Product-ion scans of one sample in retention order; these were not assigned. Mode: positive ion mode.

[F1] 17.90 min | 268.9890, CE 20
104.9925/100
186.9950/9

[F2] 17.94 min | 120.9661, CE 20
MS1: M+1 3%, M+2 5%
81.0317/100

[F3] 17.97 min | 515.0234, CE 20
104.9926/45
186.9946/71
187.9985/3
268.9977/100
270.0011/7
351.0008/13
433.0046/43
434.0073/5

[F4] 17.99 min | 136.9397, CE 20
81.0311/100

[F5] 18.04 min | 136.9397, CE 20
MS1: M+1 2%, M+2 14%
81.0303/100

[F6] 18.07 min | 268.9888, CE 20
104.9926/100
186.9949/10

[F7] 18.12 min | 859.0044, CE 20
284.9708/32
300.9440/13
433.0061/12
448.9761/51
515.0100/25
516.9654/13
530.9832/100
532.9387/16
546.9565/15
612.9880/13
694.9908/29

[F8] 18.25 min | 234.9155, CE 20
136.9401/100

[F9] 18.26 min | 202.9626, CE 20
104.9927/29
120.9655/100

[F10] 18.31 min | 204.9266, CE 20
104.9925/34
120.9662/100

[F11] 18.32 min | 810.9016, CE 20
300.9442/100
464.9557/90
546.9565/77

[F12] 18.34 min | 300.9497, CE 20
120.9664/3
136.9397/100
138.9375/11
218.9415/4

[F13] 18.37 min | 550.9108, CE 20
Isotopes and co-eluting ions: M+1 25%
122.9242/21
136.9400/100
138.9379/16
218.9434/35
286.9296/23
300.9455/47
302.9462/21
384.9077/13
450.9340/21

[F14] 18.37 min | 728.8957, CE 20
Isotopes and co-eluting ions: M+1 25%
300.9464/100
316.9196/49
382.9410/39
464.9523/49
562.9241/49

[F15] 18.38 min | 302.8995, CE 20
120.9654/5
122.9243/7
136.9398/100
138.9379/18

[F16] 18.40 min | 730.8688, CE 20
300.9464/100

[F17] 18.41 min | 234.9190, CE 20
136.9399/100
138.9377/15

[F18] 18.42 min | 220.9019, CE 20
136.9400/100
138.9388/17

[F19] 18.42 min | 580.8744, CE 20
136.9398/100
218.9431/32
234.9163/23
300.9463/38
316.9182/64
480.9270/33

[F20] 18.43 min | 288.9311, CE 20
122.9244/82
136.9396/100
138.9382/28

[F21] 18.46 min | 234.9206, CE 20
136.9402/100

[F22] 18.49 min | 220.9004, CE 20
136.9400/100
138.9377/22

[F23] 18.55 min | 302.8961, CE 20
122.9240/17
136.9397/100
138.9377/20

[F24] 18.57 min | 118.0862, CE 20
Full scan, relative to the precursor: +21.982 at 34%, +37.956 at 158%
118.0857/100

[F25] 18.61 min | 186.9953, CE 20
104.9926/100

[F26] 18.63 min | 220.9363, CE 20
122.9264/33
136.9407/100
138.9381/30

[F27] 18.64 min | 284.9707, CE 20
120.9659/100
136.9397/80

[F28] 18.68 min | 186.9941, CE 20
104.9925/100

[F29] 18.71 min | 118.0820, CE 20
118.0863/100

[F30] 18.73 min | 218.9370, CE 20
98.9755/81
136.9403/100

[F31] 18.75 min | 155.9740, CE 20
98.9750/100

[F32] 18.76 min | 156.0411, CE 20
98.9752/100

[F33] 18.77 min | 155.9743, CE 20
98.9745/100

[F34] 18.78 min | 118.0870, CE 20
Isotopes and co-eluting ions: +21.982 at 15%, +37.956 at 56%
118.0868/100

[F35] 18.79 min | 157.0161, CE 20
98.9757/100

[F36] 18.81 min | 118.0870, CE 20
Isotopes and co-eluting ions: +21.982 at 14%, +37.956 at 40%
118.0866/100

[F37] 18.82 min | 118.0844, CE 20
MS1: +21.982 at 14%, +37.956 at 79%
118.0874/100

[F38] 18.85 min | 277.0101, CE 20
98.9752/100
116.9854/38

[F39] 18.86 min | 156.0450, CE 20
98.9756/100

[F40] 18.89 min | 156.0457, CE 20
98.9746/100

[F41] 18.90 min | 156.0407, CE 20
98.9753/100

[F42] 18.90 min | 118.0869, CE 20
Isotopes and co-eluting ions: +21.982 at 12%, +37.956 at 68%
118.0868/100

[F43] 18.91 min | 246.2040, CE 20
246.2050/100

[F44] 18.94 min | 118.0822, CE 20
118.0858/100

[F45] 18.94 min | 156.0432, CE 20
98.9764/100

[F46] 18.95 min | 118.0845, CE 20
118.0865/100

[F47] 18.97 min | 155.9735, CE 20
98.9755/100

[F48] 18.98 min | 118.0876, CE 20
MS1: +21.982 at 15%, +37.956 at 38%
118.0864/100

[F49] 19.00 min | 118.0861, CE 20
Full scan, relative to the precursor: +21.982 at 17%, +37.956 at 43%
118.0865/100

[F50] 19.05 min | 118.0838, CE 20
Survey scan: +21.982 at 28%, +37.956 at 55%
118.0862/100

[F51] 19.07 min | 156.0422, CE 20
98.9756/100

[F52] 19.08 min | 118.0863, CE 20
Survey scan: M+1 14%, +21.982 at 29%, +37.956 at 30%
118.0861/100

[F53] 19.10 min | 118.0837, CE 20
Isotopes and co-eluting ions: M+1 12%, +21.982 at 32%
118.0871/100

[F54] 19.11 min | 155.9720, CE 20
98.9751/100

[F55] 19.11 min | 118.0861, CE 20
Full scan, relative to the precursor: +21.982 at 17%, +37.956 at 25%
118.0860/100

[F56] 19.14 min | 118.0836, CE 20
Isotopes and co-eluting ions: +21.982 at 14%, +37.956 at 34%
118.0862/100

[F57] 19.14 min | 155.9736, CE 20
98.9752/100

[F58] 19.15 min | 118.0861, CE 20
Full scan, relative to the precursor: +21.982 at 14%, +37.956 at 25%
118.0861/100

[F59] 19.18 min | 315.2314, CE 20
315.2315/100

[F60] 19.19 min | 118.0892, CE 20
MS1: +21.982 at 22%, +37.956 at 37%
118.0860/100

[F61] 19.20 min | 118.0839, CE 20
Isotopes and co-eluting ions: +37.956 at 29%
118.0859/100

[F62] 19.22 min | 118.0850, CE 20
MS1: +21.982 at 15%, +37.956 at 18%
118.0865/100

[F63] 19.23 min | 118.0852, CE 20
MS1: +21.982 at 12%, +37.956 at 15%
72.0809/46
118.0873/100

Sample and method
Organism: Homo sapiens
MS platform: Bruker Impact II QqTOF
Run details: clinical group: compensated NAFLD-related cirrhosis; method: HILIC; SeQuant ZIC-pHILIC Column; Bruker Impact II QqTOF; material: serum; chromatography: HILIC; SeQuant ZIC-pHILIC Column
Title: Cirrhosis-related metabolomics study
Repository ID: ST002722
